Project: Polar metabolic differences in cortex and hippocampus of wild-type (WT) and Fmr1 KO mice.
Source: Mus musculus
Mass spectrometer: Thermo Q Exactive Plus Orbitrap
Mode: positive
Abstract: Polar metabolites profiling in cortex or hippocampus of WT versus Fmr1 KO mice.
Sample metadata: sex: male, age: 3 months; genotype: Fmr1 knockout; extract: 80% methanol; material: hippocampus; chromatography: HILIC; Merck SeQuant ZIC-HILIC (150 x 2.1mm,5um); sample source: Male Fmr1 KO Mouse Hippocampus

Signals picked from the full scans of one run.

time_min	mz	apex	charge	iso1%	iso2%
0.66	277.179	3.5e4	-	-	-
0.66	383.330	3.1e4	-	-	-
0.68	274.097	1.6e5	-	-	-
0.68	276.095	8.1e4	-	-	-
0.68	144.066	3.2e4	-	-	-
0.68	173.165	2.5e4	-	-	-
0.71	530.529	1.5e5	1	44	-
0.73	132.077	3.2e5	-	-	-
0.73	127.123	1.3e5	-	-	-
0.73	425.128	1.0e5	-	-	-
0.73	203.121	5.0e4	-	-	-
0.73	160.076	5.0e4	-	-	-
0.73	277.105	4.9e4	-	-	-
0.73	87.100	4.8e4	-	-	-
0.73	145.979	4.7e4	-	-	-
0.73	160.170	4.5e4	-	-	-
0.73	148.087	4.3e4	-	-	-
0.73	140.071	4.0e4	-	-	-
0.73	164.093	3.5e4	-	-	-
0.73	208.133	3.3e4	-	-	-
0.73	213.123	3.1e4	-	-	-
0.73	192.102	2.8e4	-	-	-
0.76	291.253	3.4e4	-	-	-
0.76	101.071	3.4e4	-	-	-
0.76	237.221	2.5e4	-	-	-
0.78	118.069	3.2e4	-	-	-
0.78	242.248	2.6e4	-	-	-
0.78	95.050	2.5e4	-	-	-
0.80	212.087	4.9e4	-	-	-
0.80	409.151	3.4e4	-	-	-
0.80	120.091	3.2e4	-	-	-
0.80	121.029	2.5e4	-	-	-
0.83	435.167	3.4e5	-	-	-
0.83	139.123	2.1e5	-	-	-
0.83	437.165	2.0e5	-	-	-
0.83	73.077	2.0e5	-	-	-
0.83	74.072	1.8e5	-	-	-
0.83	465.196	7.5e4	-	-	-
0.83	204.051	6.6e4	-	-	-
0.83	470.420	6.2e4	-	-	-
0.83	314.284	4.8e4	-	-	-
0.83	184.189	4.8e4	-	-	-
0.83	74.095	4.0e4	-	-	-
0.83	141.066	3.6e4	-	-	-
0.83	126.103	3.4e4	-	-	-
0.83	133.086	3.3e4	-	-	-
0.83	226.216	3.1e4	-	-	-
0.83	144.976	3.1e4	-	-	-
0.83	190.086	3.0e4	-	-	-
0.83	168.102	2.8e4	-	-	-
0.83	308.279	2.7e4	-	-	-
0.85	215.094	3.5e4	-	-	-
0.85	167.107	3.4e4	-	-	-
0.85	271.226	3.4e4	-	-	-
0.85	195.113	3.3e4	-	-	-
0.88	163.098	3.0e4	-	-	-
0.90	122.097	4.3e4	-	-	-
0.90	153.066	4.1e4	-	-	-
0.90	138.091	3.9e4	-	-	-
0.90	106.065	3.6e4	-	-	-
0.90	154.097	3.6e4	-	-	-
0.90	198.112	3.4e4	-	-	-
0.90	151.075	3.0e4	-	-	-
0.90	112.040	2.9e4	-	-	-
0.90	332.185	2.7e4	-	-	-
0.90	235.169	2.6e4	-	-	-
0.93	266.284	5.1e4	-	-	-
0.93	233.915	4.3e4	-	-	-
0.93	209.154	3.0e4	-	-	-
0.93	264.195	2.9e4	-	-	-
0.93	235.205	2.7e4	-	-	-
0.95	130.164	4.8e4	-	-	-
0.95	137.025	3.6e4	-	-	-
0.97	181.122	3.2e4	-	-	-
0.97	121.065	2.9e4	-	-	-
0.97	124.112	2.2e4	-	-	-
0.97	125.060	2.2e4	-	-	-
1.00	242.175	3.6e4	-	-	-
1.00	242.158	2.9e4	-	-	-
1.00	92.058	2.9e4	-	-	-
1.02	202.107	3.9e4	-	-	-
1.02	120.091	3.2e4	-	-	-
1.05	196.133	3.0e4	-	-	-
1.05	161.111	2.7e4	-	-	-
1.07	219.185	3.2e4	-	-	-
1.07	145.097	3.0e4	-	-	-
1.10	231.149	3.8e4	-	-	-
1.10	121.101	3.3e4	-	-	-
1.10	177.055	3.3e4	-	-	-
1.10	181.060	3.0e4	-	-	-
1.10	550.628	3.0e4	-	-	-
1.10	271.226	2.8e4	-	-	-
1.12	168.069	5.4e5	-	-	-
1.12	111.092	5.3e5	1	7	-
1.12	278.038	3.4e5	-	-	-
1.12	435.167	3.1e5	-	-	-
1.12	105.954	3.1e5	-	-	-
1.12	243.185	2.1e5	-	-	-
1.12	423.130	1.9e5	-	-	-
1.12	280.036	1.7e5	-	-	-
1.12	224.914	1.7e5	-	-	-
1.12	198.128	1.6e5	-	-	-
1.12	369.083	1.5e5	-	-	-
1.12	411.094	1.5e5	-	-	-
1.12	198.079	1.5e5	-	-	-
1.12	236.028	1.5e5	-	-	-
1.12	437.165	1.4e5	-	-	-
1.12	290.074	1.4e5	-	-	-
1.12	226.913	1.4e5	-	-	-
1.12	280.096	1.3e5	-	-	-
1.12	133.076	1.3e5	-	-	-
1.12	200.143	1.2e5	-	-	-
1.12	206.025	1.2e5	-	-	-
1.12	381.120	9.5e4	-	-	-
1.12	425.128	8.0e4	-	-	-
1.12	238.026	7.4e4	-	-	-
1.12	198.055	7.1e4	-	-	-
1.12	131.962	6.4e4	-	-	-
1.12	130.154	5.7e4	-	-	-
1.12	245.165	5.2e4	-	-	-
1.12	143.064	5.1e4	-	-	-
1.12	88.113	5.0e4	-	-	-
1.12	531.532	4.6e4	-	-	-
1.12	145.979	4.6e4	-	-	-
1.12	214.159	4.5e4	-	-	-
1.12	197.165	4.3e4	-	-	-
1.12	280.263	4.1e4	-	-	-
1.12	177.102	3.6e4	-	-	-
1.12	445.407	3.6e4	-	-	-
1.12	233.078	3.3e4	-	-	-
1.12	138.103	3.3e4	-	-	-
1.12	164.115	3.3e4	-	-	-
1.12	184.170	3.2e4	-	-	-
1.12	142.159	3.2e4	-	-	-
1.12	192.102	2.6e4	-	-	-
1.14	382.041	6.1e4	-	-	-
1.14	276.096	3.9e4	-	-	-
1.14	160.116	3.6e4	-	-	-
1.14	170.060	3.1e4	-	-	-
1.14	364.853	2.8e4	-	-	-
1.14	167.118	2.8e4	-	-	-
1.17	86.061	5.6e5	-	-	-
1.17	233.915	4.5e4	-	-	-
1.17	222.149	3.9e4	-	-	-
1.17	131.156	3.7e4	-	-	-
1.17	123.965	3.6e4	-	-	-
1.17	160.170	3.6e4	-	-	-
1.17	399.250	3.5e4	-	-	-
1.17	302.129	3.4e4	-	-	-
1.17	136.084	3.3e4	-	-	-
1.17	149.082	2.7e4	-	-	-
1.17	134.118	2.6e4	-	-	-
1.19	131.064	1.7e5	-	-	-
1.19	191.085	8.4e4	-	-	-
1.19	115.123	5.8e4	-	-	-
1.19	106.087	3.5e4	-	-	-
1.19	140.107	3.0e4	-	-	-
1.19	283.175	3.0e4	-	-	-
1.19	164.071	2.9e4	-	-	-
1.22	389.345	3.3e4	-	-	-
1.22	291.253	3.2e4	-	-	-
1.22	93.041	3.1e4	-	-	-
1.22	213.123	2.9e4	-	-	-
1.22	174.149	2.8e4	-	-	-
1.24	235.913	3.7e4	-	-	-
1.24	329.071	3.5e4	-	-	-
1.24	82.014	3.4e4	-	-	-
1.24	300.277	3.1e4	-	-	-
1.24	182.118	3.1e4	-	-	-
1.27	212.105	5.4e4	-	-	-
1.27	79.022	3.6e4	-	-	-
1.27	158.118	3.6e4	-	-	-
1.27	75.056	2.9e4	-	-	-
1.29	271.143	6.2e4	-	-	-
1.31	97.065	4.2e4	-	-	-
1.31	213.185	3.6e4	-	-	-
1.31	88.079	3.5e4	-	-	-
1.31	262.143	3.1e4	-	-	-
1.31	118.069	2.7e4	-	-	-
1.34	212.084	9.6e4	-	-	-
1.34	198.112	2.9e4	-	-	-
1.36	212.091	1.6e5	-	-	-
1.36	93.059	1.2e5	-	-	-
1.36	212.087	7.2e4	-	-	-
1.36	215.094	3.6e4	-	-	-
1.39	880.511	1.7e5	1	65	54
1.39	824.554	1.3e5	-	-	-
1.39	520.354	1.2e5	-	-	-
1.39	700.572	7.8e4	-	-	-
1.41	902.575	4.9e5	1	58	-
1.41	551.503	4.4e5	1	34	-
1.41	726.587	4.4e5	1	47	-
1.41	885.548	3.8e5	1	54	-
1.41	744.598	3.7e5	1	45	19
1.41	834.527	3.7e5	1	61	-
1.41	792.604	3.4e5	1	74	-
1.41	808.559	3.3e5	1	56	-
1.41	766.559	2.6e5	1	40	-
1.41	475.297	2.5e5	1	40	-
1.41	884.542	2.5e5	-	-	-
